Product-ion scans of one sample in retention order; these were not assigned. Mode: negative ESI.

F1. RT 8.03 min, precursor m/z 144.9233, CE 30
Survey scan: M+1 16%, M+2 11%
100.933 100
116.928 25

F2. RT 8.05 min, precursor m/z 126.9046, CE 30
126.905 100

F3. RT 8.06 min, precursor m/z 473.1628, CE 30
205.159 74
457.253 100
458.261 30
473.162 94

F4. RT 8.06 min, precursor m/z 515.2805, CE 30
173.044 31
179.037 41
191.054 16
279.236 16
347.260 100
353.088 15

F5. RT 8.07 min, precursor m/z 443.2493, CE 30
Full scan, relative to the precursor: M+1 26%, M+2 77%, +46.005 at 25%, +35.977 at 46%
359.156 100
427.217 27

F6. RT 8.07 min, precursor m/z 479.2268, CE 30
311.295 100

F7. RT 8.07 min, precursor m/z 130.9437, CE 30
100.933 100

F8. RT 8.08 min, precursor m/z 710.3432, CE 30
349.275 100

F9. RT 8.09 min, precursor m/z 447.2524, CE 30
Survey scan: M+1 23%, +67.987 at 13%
279.233 100

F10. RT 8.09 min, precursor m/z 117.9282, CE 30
100.925 100

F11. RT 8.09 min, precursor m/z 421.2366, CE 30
185.022 100

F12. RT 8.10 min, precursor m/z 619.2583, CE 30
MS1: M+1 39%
518.196 100
533.223 78
619.258 40

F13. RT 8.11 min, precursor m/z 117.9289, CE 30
100.926 100

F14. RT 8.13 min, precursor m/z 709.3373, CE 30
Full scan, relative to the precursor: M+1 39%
192.044 25
193.050 34
347.260 34
349.275 100
517.293 59

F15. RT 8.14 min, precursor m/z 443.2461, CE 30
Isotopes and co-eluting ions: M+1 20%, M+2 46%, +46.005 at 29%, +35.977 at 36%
359.156 100
427.217 51

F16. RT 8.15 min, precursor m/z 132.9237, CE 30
100.932 100

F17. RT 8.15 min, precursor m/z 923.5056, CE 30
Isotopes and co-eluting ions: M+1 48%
171.007 53
923.508 100

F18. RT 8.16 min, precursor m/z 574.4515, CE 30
574.452 100

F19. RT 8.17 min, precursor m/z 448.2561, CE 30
280.236 100

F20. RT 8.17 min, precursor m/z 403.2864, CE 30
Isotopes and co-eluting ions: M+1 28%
117.034 100
403.287 51

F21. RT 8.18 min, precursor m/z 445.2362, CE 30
277.218 100

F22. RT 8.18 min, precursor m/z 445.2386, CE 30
277.218 100

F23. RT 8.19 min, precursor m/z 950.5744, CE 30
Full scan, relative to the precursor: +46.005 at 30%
186.881 5
397.132 10
950.572 100

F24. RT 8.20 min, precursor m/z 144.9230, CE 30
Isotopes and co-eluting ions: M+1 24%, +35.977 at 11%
100.933 100

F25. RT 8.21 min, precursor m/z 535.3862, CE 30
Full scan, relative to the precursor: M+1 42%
291.210 100

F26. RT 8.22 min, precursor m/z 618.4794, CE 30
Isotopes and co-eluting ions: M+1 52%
618.364 8
618.478 100

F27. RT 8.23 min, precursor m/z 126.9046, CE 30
126.906 100

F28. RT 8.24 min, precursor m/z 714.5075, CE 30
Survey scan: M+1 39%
253.216 46
255.234 87
279.235 100
281.251 78
714.513 86

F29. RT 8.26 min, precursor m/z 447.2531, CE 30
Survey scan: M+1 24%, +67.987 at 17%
279.234 100

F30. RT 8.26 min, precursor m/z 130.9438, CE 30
100.935 100

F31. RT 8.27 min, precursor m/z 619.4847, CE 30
619.481 100

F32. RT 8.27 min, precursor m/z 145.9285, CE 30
100.925 100

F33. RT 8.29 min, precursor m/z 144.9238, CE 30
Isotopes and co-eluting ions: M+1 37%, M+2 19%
100.935 100

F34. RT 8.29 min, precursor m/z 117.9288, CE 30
100.925 100
101.922 39

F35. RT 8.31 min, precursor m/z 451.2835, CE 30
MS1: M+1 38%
283.264 100

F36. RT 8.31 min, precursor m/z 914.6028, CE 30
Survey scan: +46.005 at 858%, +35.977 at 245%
127.887 100

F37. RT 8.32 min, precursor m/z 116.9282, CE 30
100.925 100

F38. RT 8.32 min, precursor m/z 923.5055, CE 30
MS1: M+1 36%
296.502 8
695.472 36
923.505 100

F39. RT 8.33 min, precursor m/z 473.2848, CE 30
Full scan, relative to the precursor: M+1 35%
473.282 100
473.548 8

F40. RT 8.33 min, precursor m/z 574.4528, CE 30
574.452 100

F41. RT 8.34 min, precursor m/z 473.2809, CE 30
473.282 100

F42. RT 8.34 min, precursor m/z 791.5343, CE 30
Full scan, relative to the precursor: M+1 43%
279.233 49
791.536 100

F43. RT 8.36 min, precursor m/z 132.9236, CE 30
100.933 100

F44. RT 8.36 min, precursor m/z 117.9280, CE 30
101.924 100

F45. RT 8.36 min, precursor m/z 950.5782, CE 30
950.567 100

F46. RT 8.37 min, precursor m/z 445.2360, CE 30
277.218 100

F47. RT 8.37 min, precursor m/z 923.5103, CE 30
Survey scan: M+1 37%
171.007 21
334.599 11
923.509 100

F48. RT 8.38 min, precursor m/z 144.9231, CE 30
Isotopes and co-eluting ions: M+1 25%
100.933 100

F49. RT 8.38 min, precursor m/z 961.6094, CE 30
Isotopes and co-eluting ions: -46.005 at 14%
278.221 100
397.134 80
398.143 80
399.137 81

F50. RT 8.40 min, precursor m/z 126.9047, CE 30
126.904 100

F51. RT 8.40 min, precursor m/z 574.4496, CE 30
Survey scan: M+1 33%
230.728 4
392.828 4
574.452 100

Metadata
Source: Ipomoea batatas
Instrument: Shimadzu LCMS-9030
Study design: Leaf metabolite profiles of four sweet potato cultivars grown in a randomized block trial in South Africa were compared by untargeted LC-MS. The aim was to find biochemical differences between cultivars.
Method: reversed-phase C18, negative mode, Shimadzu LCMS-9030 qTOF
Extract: 80% methanol
Material: leaves
Strain: Atacama
This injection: sample source: leaves Biological Replication
Title: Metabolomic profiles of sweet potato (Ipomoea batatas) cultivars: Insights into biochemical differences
